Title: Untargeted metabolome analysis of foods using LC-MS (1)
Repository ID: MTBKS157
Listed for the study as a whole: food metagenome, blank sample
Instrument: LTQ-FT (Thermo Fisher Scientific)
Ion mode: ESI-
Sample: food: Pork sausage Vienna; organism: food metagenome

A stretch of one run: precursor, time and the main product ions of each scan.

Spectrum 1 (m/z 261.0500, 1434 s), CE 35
183.0534(0.654) 227.0926(1.000) 243.0372(0.579)

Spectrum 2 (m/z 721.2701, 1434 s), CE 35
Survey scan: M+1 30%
574.4094(0.154) 592.2878(0.070) 686.3373(0.299) 703.3951(1.000)

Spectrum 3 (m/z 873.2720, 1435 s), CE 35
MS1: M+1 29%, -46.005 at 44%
543.6221(0.217) 578.1822(0.204) 600.1679(0.486) 637.5204(0.492) 698.3522(0.302) 708.3313(0.946) 711.5070(0.802) 786.7683(0.192) 818.4628(0.203) 828.5040(0.086) 836.7682(0.114) 851.5652(1.000) 856.4385(0.273)

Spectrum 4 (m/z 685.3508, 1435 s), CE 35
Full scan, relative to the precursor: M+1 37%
580.4528(0.278) 595.4045(0.040) 598.1747(0.079) 598.7964(0.052) 625.6385(0.126) 637.4808(0.068) 655.4451(1.000) 667.4551(0.293)

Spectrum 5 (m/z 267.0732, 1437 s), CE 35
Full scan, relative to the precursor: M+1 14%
135.0053(1.000)

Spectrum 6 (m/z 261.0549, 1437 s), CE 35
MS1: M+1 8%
183.0375(0.566) 227.0173(1.000) 243.0639(0.489)

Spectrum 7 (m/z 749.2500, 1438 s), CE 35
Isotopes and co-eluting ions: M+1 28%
713.2774(0.210) 731.3112(1.000)

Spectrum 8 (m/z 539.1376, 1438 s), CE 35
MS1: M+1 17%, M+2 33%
161.1546(0.156) 220.9244(0.226) 280.9547(0.314) 341.1505(0.160) 383.3188(0.219) 384.4381(0.053) 407.1841(0.041) 410.2206(0.052) 425.1403(0.305) 443.1169(0.173) 466.8557(0.043) 493.0325(0.158) 503.3333(1.000) 521.4612(0.070)

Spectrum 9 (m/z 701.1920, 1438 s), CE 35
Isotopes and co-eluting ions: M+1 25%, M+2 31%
383.1337(0.116) 425.1674(0.090) 428.4276(0.075) 440.1815(0.094) 442.5307(0.083) 478.3404(0.108) 498.2535(0.115) 539.3773(0.128) 541.4822(0.086) 545.3237(0.141) 554.2163(0.089) 567.2768(0.083) 587.1665(0.227) 638.4151(0.384) 639.4155(0.181) 656.4568(1.000) 657.3358(0.398) 658.4371(0.095) 665.2068(0.564) 670.3482(0.127) 682.4631(0.081) 683.3694(0.069)

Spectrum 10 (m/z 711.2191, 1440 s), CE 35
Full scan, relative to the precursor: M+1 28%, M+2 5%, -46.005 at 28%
340.8104(0.155) 369.2907(0.376) 498.3647(0.230) 502.8736(0.109) 580.2647(0.122) 601.2438(0.191) 613.2161(0.109) 639.0897(0.319) 650.6479(0.133) 652.9610(0.109) 664.9702(1.000) 665.5947(0.178) 666.4263(0.341) 669.1904(0.078) 674.3332(0.328) 680.2023(0.199) 692.5381(0.090) 693.5884(0.676)

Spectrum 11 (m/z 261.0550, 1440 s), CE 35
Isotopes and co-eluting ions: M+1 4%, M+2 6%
183.0000(0.556) 209.1859(0.041) 226.9953(1.000) 243.0600(0.432)

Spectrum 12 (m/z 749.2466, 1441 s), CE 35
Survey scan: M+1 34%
713.3427(0.272) 731.3655(1.000)

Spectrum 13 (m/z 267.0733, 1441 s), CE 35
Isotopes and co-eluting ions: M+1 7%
134.9311(1.000)

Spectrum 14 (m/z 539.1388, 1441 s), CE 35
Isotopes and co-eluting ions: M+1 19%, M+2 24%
160.9704(0.193) 340.7596(0.124) 383.1882(0.141) 424.9539(0.216) 442.9329(0.128) 450.2783(0.047) 485.2229(0.048) 503.2648(1.000) 507.4462(0.044) 521.1179(0.230)

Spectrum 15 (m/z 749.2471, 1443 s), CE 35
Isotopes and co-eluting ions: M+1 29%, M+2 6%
713.2896(0.216) 731.2784(1.000)

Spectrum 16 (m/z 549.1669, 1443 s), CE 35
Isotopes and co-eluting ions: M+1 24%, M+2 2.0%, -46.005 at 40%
341.0724(0.189) 351.2786(0.082) 442.8828(0.223) 502.4529(0.123) 503.1325(1.000) 504.8976(0.132)

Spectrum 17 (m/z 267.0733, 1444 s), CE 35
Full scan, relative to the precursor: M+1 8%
135.0220(1.000) 223.0481(0.050) 237.1481(0.055)

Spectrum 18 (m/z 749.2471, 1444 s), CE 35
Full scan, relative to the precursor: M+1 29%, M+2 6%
713.5977(0.055) 714.3457(0.171) 731.3969(0.095) 732.2867(1.000)

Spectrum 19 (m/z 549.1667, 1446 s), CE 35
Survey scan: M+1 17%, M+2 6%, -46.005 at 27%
340.7979(0.175) 442.9313(0.078) 502.5275(0.127) 503.2822(1.000) 530.9120(0.086)

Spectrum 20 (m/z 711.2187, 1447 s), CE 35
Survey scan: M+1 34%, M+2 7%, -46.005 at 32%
431.4898(0.170) 437.1964(0.070) 503.1521(0.094) 527.2278(0.086) 574.1400(0.108) 578.5795(0.074) 595.5994(0.052) 605.1374(0.072) 638.1772(0.391) 651.2090(0.178) 665.3802(1.000) 692.0272(0.116) 693.9006(0.093)

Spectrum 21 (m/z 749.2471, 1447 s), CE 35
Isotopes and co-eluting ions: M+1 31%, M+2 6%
445.4457(0.042) 714.3165(0.130) 731.4729(0.161) 732.3948(1.000)

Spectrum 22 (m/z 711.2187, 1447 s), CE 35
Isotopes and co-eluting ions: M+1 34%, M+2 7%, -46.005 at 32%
370.2551(0.645) 387.0402(1.000) 509.1169(0.535) 545.1216(0.267) 549.3064(0.133) 566.0452(0.431) 568.2489(0.295) 573.5610(0.556) 591.6511(0.344) 605.9308(0.146) 608.2859(0.329) 637.7934(0.487) 651.2194(0.561) 665.4774(0.223) 666.2586(0.448) 670.5635(0.201) 676.0740(0.519) 682.3694(0.329) 693.2813(0.381) 694.0765(0.299) 695.2639(0.258) 703.1898(0.880)

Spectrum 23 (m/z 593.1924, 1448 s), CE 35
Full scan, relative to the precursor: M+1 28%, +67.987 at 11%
198.0900(0.083) 287.0519(0.046) 310.9727(0.201) 331.2642(0.046) 340.9849(0.250) 346.1630(0.054) 407.2624(0.056) 424.8727(0.086) 428.1844(0.049) 430.3289(0.223) 457.3506(0.075) 463.3940(0.053) 475.1501(0.072) 477.0989(0.062) 490.0342(0.164) 503.3196(1.000) 546.9555(0.154) 556.9730(0.293) 574.2363(0.471) 574.9857(0.042) 583.4345(0.084)

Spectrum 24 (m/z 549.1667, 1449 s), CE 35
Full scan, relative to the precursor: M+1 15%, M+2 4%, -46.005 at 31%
340.9948(0.198) 503.2563(1.000) 531.2751(0.059)

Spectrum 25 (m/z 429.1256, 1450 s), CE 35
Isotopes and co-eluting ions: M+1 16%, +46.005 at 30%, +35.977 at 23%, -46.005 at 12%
135.0381(1.000) 299.0766(0.164) 383.1436(0.071) 385.2915(0.100) 394.0777(0.046) 410.1958(0.045) 410.9386(0.045) 412.3725(0.086)

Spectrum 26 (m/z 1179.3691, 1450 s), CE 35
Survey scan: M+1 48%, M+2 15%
828.7408(0.419) 971.1405(0.498) 1033.2334(0.207) 1164.6576(1.000)

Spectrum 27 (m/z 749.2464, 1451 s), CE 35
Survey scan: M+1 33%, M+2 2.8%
714.1343(0.281) 731.8588(0.556) 732.4662(1.000)

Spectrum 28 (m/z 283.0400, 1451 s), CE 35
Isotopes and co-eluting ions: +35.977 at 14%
150.9508(0.071) 160.0108(0.085) 180.0018(0.062) 181.9372(0.143) 205.0686(0.808) 208.0338(0.311) 214.9575(0.048) 221.1025(0.090) 225.0299(0.095) 231.0812(0.069) 237.1775(0.172) 239.0658(0.200) 249.1169(1.000) 264.9804(0.405)

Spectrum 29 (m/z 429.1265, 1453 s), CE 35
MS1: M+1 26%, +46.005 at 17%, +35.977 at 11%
134.9661(1.000) 298.8688(0.088) 331.1797(0.066) 338.2235(0.042) 367.4173(0.050) 383.0824(0.108) 384.0621(0.073) 385.2238(0.132) 411.4138(0.040) 412.1212(0.046)

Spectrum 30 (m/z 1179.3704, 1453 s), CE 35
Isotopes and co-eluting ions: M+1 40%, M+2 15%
935.3502(0.497) 1135.1008(1.000) 1148.5063(0.326)

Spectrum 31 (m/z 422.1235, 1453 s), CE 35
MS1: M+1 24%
254.2223(0.066) 272.1434(0.183) 288.1581(0.104) 306.2122(1.000) 404.0450(0.056)

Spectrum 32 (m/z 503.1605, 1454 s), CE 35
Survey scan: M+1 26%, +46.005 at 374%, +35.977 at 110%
154.9251(0.094) 209.2405(0.128) 221.1233(0.234) 323.0870(0.629) 362.1069(0.087) 365.9535(0.117) 383.2162(0.079) 413.6601(0.093) 423.3553(0.342) 429.1389(0.108) 443.1287(0.210) 443.9543(0.182) 447.3823(1.000) 457.1869(0.193) 458.4683(0.203) 467.0303(0.158) 468.2857(0.193) 480.3987(0.092) 481.2805(0.330) 484.5651(0.273) 485.2706(0.406) 486.3664(0.157)

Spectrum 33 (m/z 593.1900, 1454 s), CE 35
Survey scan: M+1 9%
251.1953(0.122) 293.3199(0.084) 309.2712(0.065) 341.1517(0.221) 345.8929(0.073) 351.0675(0.055) 378.8608(0.063) 425.2299(0.106) 427.1829(0.072) 442.7434(0.141) 503.2221(1.000) 505.2253(0.047) 518.3306(0.069) 547.1325(0.119) 550.0323(0.151) 555.0668(0.044) 557.2159(0.115) 566.8858(0.124) 574.4184(0.171) 575.3528(0.066) 576.0019(0.085)

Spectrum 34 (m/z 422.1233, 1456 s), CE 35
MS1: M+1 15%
254.0878(0.073) 272.1568(0.191) 288.1446(0.122) 306.0960(1.000) 404.2286(0.053)

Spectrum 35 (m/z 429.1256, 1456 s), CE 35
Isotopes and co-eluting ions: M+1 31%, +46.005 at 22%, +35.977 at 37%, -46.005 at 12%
135.0220(1.000) 299.1176(0.076) 314.2297(0.041) 350.3665(0.091) 382.9974(0.119) 385.1652(0.047) 397.9962(0.050) 410.9660(0.093) 415.0168(0.054)

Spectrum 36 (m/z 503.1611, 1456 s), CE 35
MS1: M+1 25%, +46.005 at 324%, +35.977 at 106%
254.2279(0.320) 276.0433(0.104) 323.1975(0.816) 337.9106(0.299) 372.8885(0.517) 413.0378(0.457) 418.9760(0.162) 424.9520(0.368) 431.0038(0.126) 435.4444(0.132) 447.2458(1.000) 448.2591(0.294) 457.1795(0.483) 458.0016(0.179) 459.2485(0.253) 466.7162(0.230) 468.2400(0.088) 480.4783(0.396) 481.3906(0.115) 484.1408(0.477) 485.1314(0.776) 498.1186(0.110)

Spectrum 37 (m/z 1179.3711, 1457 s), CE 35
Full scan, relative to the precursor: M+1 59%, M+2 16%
1048.7422(0.883) 1104.4700(1.000) 1143.4735(0.283) 1160.8242(0.542)

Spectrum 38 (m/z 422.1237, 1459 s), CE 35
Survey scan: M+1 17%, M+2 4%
254.1398(0.118) 272.2080(0.190) 288.0786(0.092) 306.1174(1.000)

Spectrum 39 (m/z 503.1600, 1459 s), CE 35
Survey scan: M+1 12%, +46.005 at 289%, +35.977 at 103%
178.9344(0.105) 232.2080(0.077) 306.1913(0.121) 323.1279(0.929) 356.9167(0.089) 358.1455(0.303) 366.1815(0.202) 372.0250(0.080) 374.2454(0.334) 384.2244(0.256) 405.0292(0.230) 413.2249(0.407) 423.1767(0.471) 447.1733(0.845) 457.2589(0.173) 458.2544(0.092) 459.2404(0.244) 467.1214(0.163) 481.2210(1.000) 484.3532(0.511) 485.2218(0.380) 486.4370(0.151)

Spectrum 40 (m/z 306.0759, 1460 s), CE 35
143.0016(0.134) 153.9955(0.042) 159.9373(0.086) 177.0004(0.046) 178.9988(0.086) 209.8739(0.121) 242.1688(0.041) 254.0191(1.000) 272.1703(0.868) 288.0690(0.890)

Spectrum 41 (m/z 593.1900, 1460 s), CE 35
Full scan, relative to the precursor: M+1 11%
196.9161(0.049) 320.2146(0.053) 340.8045(0.048) 412.4627(0.129) 427.5154(0.040) 463.4301(0.064) 503.1161(1.000) 509.2713(0.053) 528.7090(0.044) 548.3799(0.115) 549.1844(0.044) 557.2077(0.072) 574.3984(0.213) 575.4483(0.078)

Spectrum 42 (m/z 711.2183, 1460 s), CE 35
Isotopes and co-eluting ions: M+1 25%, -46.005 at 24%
369.2679(0.276) 399.6514(0.314) 426.1719(0.335) 489.1275(0.172) 509.2744(0.438) 527.6280(0.717) 544.3950(0.342) 587.7397(0.263) 592.5134(0.437) 618.1671(0.134) 630.5444(0.461) 665.1230(0.160) 666.0407(0.301) 668.9630(0.884) 676.2632(0.668) 693.6334(0.262) 694.3987(1.000)

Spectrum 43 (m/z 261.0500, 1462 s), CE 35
183.0941(0.488) 227.1342(1.000) 243.0754(0.475)

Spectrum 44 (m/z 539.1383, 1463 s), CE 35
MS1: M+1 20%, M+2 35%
161.1767(0.122) 179.0365(0.126) 221.1348(0.056) 262.9118(0.051) 281.2559(0.139) 306.1768(0.105) 339.2088(0.077) 341.1580(0.121) 358.3262(0.051) 376.1564(0.064) 383.3319(0.120) 391.9715(0.066) 411.1581(0.050) 425.1120(0.351) 441.3107(0.072) 442.9736(0.047) 493.0457(0.047) 503.2680(1.000) 511.2424(0.132) 520.3251(0.057) 521.4069(0.059)

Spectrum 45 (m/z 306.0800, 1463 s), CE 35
127.9585(0.142) 143.0844(0.062) 160.0102(0.139) 177.0685(0.106) 179.0093(0.050) 210.1139(0.134) 218.2053(0.066) 221.9532(0.057) 227.9363(0.040) 254.1550(0.952) 261.9975(0.074) 272.1327(1.000) 288.1408(0.722)

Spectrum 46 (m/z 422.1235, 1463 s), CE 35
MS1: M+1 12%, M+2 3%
255.0928(0.049) 272.0637(0.088) 273.0562(0.127) 288.2253(0.078) 289.2110(0.119) 306.2007(0.361) 307.1365(1.000) 405.1364(0.129)

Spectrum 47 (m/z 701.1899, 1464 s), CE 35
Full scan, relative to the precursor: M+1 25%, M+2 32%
341.1335(0.057) 424.9900(0.053) 443.2035(0.235) 502.9703(0.195) 535.7916(0.056) 542.8647(0.142) 545.3935(0.174) 568.9689(0.049) 586.5259(0.067) 587.3187(0.273) 591.7728(0.088) 603.1993(0.064) 605.0607(0.120) 638.1041(0.168) 655.0854(0.147) 656.4761(0.113) 665.2511(1.000)

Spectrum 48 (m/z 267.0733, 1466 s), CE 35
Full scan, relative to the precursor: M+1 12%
134.9371(1.000)

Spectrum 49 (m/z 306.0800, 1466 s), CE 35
127.8438(0.049) 143.0945(0.053) 160.0018(0.086) 176.9330(0.160) 179.1201(0.171) 209.8555(0.046) 222.0924(0.046) 238.0916(0.067) 254.1085(0.890) 272.2125(0.920) 288.0762(1.000)

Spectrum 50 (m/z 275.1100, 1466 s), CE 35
154.0722(1.000) 208.1561(0.087) 240.9890(0.059) 256.9848(0.101)

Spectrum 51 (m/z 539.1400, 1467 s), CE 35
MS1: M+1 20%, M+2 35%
161.0749(0.349) 221.2532(0.091) 234.9938(0.064) 262.8156(0.312) 280.8738(0.139) 294.2813(0.064) 307.7296(0.115) 352.2198(0.130) 377.2802(0.085) 401.2698(0.100) 410.3663(0.215) 425.0289(0.310) 441.8665(0.098) 442.7285(0.173) 443.3560(0.134) 450.8207(0.089) 471.0186(0.058) 492.9966(0.089) 499.3611(0.074) 502.5366(0.092) 503.2078(1.000) 508.4533(0.058)

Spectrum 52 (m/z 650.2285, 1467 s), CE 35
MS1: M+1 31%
185.9763(0.318) 290.0507(0.176) 308.1584(1.000) 424.8906(0.107) 447.0580(0.064) 488.3583(0.102) 495.1116(0.118) 548.0276(0.145) 560.2098(0.101) 588.5125(0.067) 591.8809(0.240) 603.8790(0.069) 606.2204(0.102) 613.9746(0.163) 631.4863(0.180) 632.4984(0.061) 640.6307(0.206)

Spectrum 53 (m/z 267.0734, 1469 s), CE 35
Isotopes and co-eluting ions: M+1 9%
135.0053(1.000)

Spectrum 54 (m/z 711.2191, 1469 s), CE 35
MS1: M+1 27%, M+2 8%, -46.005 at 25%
351.1712(0.091) 383.4333(0.049) 399.1266(0.159) 546.2618(0.090) 547.9308(0.065) 565.6268(0.096) 595.3012(0.132) 621.1833(0.072) 626.1169(0.042) 664.4093(0.080) 665.1020(1.000) 667.7130(0.043) 674.6338(0.095) 692.4666(0.351) 696.3800(0.103)

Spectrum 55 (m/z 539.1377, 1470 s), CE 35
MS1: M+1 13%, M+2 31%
161.0734(0.071) 325.1461(0.047) 341.0352(0.108) 380.1964(0.147) 383.1238(0.169) 425.0908(0.414) 441.0512(0.120) 443.0430(0.526) 458.0807(0.051) 489.8387(0.126) 493.2048(0.167) 495.4679(0.056) 503.3185(1.000) 521.0021(0.100) 522.0414(0.117) 529.9734(0.220)

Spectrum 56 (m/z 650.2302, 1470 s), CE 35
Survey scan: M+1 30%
186.0803(0.048) 198.1022(0.070) 203.7907(0.147) 206.0431(0.073) 227.8730(0.091) 290.1153(0.301) 308.1997(1.000) 359.9482(0.109) 457.2020(0.057) 484.9479(0.095) 489.1481(0.060) 503.6686(0.041) 520.0201(0.084) 556.8728(0.073) 593.7507(0.043) 597.2315(0.041) 603.9488(0.084) 614.2592(0.335) 615.3511(0.093) 620.3135(0.118) 631.6947(0.212) 632.3581(0.050)

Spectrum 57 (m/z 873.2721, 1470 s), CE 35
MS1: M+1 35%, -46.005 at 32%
307.3026(0.198) 611.4164(0.347) 643.0677(0.123) 677.0622(0.180) 707.6398(0.156) 756.5474(0.228) 782.5812(0.886) 783.3929(0.393) 815.8995(0.630) 829.7333(0.355) 854.3206(0.533) 855.3400(1.000)

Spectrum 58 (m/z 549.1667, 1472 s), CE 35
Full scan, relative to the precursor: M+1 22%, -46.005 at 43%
341.1717(0.056) 442.8580(0.124) 503.0595(1.000) 531.2104(0.074)

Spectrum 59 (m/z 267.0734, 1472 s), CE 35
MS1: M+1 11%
134.9928(1.000)

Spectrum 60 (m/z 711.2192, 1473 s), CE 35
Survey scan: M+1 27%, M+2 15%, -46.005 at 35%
369.1055(0.185) 396.9416(0.110) 503.0716(0.251) 505.0988(0.105) 545.2249(0.227) 588.7131(0.373) 591.1038(0.086) 613.4127(0.293) 627.0795(0.148) 635.4050(0.129) 652.1969(0.090) 665.0865(1.000) 667.3119(0.384) 672.9411(0.154) 674.2761(0.744) 692.8249(0.123) 693.7017(0.364)

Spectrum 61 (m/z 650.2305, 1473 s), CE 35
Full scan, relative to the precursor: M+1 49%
186.1964(0.310) 228.0251(0.222) 246.0506(0.134) 290.1468(0.307) 308.1342(1.000) 383.1721(0.070) 428.0361(0.071) 538.3581(0.094) 539.0597(0.085) 560.0317(0.094) 568.4471(0.044) 579.1282(0.083) 586.0358(0.049) 614.1342(0.088) 632.2106(0.285)

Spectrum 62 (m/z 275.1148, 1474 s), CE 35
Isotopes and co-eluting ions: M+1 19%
154.0011(1.000) 208.1197(0.130)

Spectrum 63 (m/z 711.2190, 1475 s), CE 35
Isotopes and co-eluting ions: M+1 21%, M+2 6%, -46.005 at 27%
268.2768(0.134) 350.9619(0.070) 475.0925(0.211) 531.2868(0.552) 537.2927(0.216) 545.9498(0.183) 557.4489(0.242) 574.8959(0.168) 596.0613(0.179) 621.1485(0.206) 626.9676(0.187) 629.2540(0.122) 636.9962(0.493) 661.8403(0.086) 664.6962(1.000) 665.4515(0.273) 668.4069(0.186) 674.9422(0.118) 676.4182(0.133) 683.5214(0.116) 692.3373(0.300) 693.2399(0.100)
